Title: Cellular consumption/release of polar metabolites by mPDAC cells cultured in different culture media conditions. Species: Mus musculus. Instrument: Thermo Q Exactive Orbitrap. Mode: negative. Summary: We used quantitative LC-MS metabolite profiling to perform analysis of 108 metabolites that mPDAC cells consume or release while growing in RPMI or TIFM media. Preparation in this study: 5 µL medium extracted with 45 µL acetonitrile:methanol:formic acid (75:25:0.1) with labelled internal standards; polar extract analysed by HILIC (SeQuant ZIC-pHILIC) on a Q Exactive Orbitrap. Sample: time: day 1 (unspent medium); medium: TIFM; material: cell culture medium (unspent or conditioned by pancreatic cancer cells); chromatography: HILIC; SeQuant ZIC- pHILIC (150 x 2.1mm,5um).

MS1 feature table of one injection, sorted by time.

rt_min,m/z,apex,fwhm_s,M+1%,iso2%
0.07,105.002,6.6e4,5,-,-
0.15,423.941,2.4e4,7,-,-
0.38,94.978,3.8e4,29,-,-
0.42,98.950,2.0e4,4,-,-
0.46,98.968,2.2e5,21,-,-
0.46,136.044,3.1e4,5,-,-
0.46,160.951,2.4e4,64,-,-
0.46,162.961,2.1e4,10,-,-
0.52,76.971,1.3e5,17,-,-
0.54,159.469,2.1e4,12,-,-
0.58,423.934,1.9e4,11,-,-
0.62,136.045,3.0e4,13,-,-
0.66,423.925,2.4e4,13,-,-
0.74,116.026,2.2e4,18,-,-
0.76,414.879,2.0e4,79,-,-
0.78,76.971,1.2e5,16,-,-
0.78,93.010,2.4e4,7,-,-
0.80,116.026,2.3e4,12,-,-
0.82,98.968,2.1e5,50,-,-
0.84,94.978,4.2e4,32,-,-
0.88,162.961,2.1e4,39,-,-
0.92,105.937,3.7e4,101,-,-
0.98,637.867,2.1e4,17,-,-
1.09,76.971,1.3e5,21,-,-
1.11,80.917,2.2e4,26,-,-
1.13,423.965,2.4e4,6,-,-
1.19,553.743,2.0e4,9,-,-
1.23,85.013,2.5e4,33,-,-
1.29,115.005,3.8e4,40,-,-
1.29,159.478,3.3e4,9,-,-
1.29,140.979,2.2e4,41,-,-
1.29,204.915,2.0e4,13,-,-
1.31,76.971,1.3e5,26,-,-
1.31,135.946,5.4e4,69,-,-
1.35,94.985,3.4e4,22,-,-
1.37,159.472,3.0e4,19,-,-
1.37,104.004,2.6e4,7,-,-
1.43,115.005,2.9e4,18,-,-
1.45,85.005,2.1e4,86,-,-
1.51,184.970,4.1e4,39,-,-
1.53,137.942,2.4e4,47,-,-
1.55,94.978,3.9e4,23,-,-
1.55,162.961,2.7e4,10,-,-
1.61,182.962,3.3e4,11,-,-
1.65,104.005,2.2e4,10,-,-
1.65,553.692,2.0e4,6,-,-
1.67,423.922,2.6e4,9,-,-
1.67,115.922,2.5e4,24,-,-
1.69,154.949,4.0e4,69,-,-
1.73,208.936,6.3e4,10,-,-
1.73,133.993,3.0e4,13,-,-
1.73,140.920,2.5e4,13,-,-
1.77,166.995,3.1e4,13,-,-
1.77,136.045,3.1e4,36,-,-
1.77,184.063,2.4e4,16,-,-
1.79,128.998,3.9e4,7,-,-
1.81,904.696,9.0e4,11,-,-
1.81,811.708,7.6e4,7,-,-
1.81,890.744,7.5e4,6,-,-
1.81,915.609,7.3e4,5,-,-
1.81,123.990,5.0e4,13,-,-
1.81,152.004,3.2e4,10,-,-
1.83,316.184,8.8e4,6,-,-
1.85,785.646,2.4e5,9,-,-
1.85,875.669,1.5e5,26,-,-
1.85,878.689,1.4e5,28,-,-
1.85,775.628,1.4e5,8,-,-
1.85,826.663,1.4e5,7,-,-
1.85,421.303,1.2e5,7,-,-
1.87,712.585,2.1e5,17,-,-
1.87,787.662,1.8e5,8,-,-
1.87,165.042,1.8e5,13,-,-
1.87,98.835,9.9e4,3,-,-
1.87,115.998,9.3e4,8,-,-
1.87,224.241,8.5e4,5,-,-
1.87,451.259,8.3e4,6,-,-
1.89,797.638,1.9e5,19,-,-
1.89,906.710,1.6e5,11,-,-
1.89,340.644,1.3e5,6,-,-
1.89,270.254,1.1e5,23,-,-
1.89,328.187,1.1e5,7,-,-
1.89,107.594,1.1e5,15,-,-
1.91,865.174,2.6e5,14,-,-
1.91,684.555,2.0e5,17,-,-
1.91,457.230,1.8e5,23,-,-
1.91,469.738,1.7e5,8,-,-
1.91,96.978,1.7e5,16,-,-
1.91,216.296,1.5e5,7,-,-
1.91,149.317,1.5e5,15,-,-
1.91,192.245,1.4e5,19,-,-
1.91,134.896,1.4e5,8,-,-
1.91,221.008,1.4e5,14,-,-
1.91,133.055,1.3e5,8,-,-
1.91,92.470,1.3e5,9,-,-
1.91,367.235,1.3e5,15,-,-
1.91,264.922,1.2e5,8,-,-
1.91,341.041,1.2e5,12,-,-
1.91,88.799,1.1e5,6,-,-
1.91,165.602,1.1e5,21,-,-
1.91,97.521,1.1e5,17,-,-
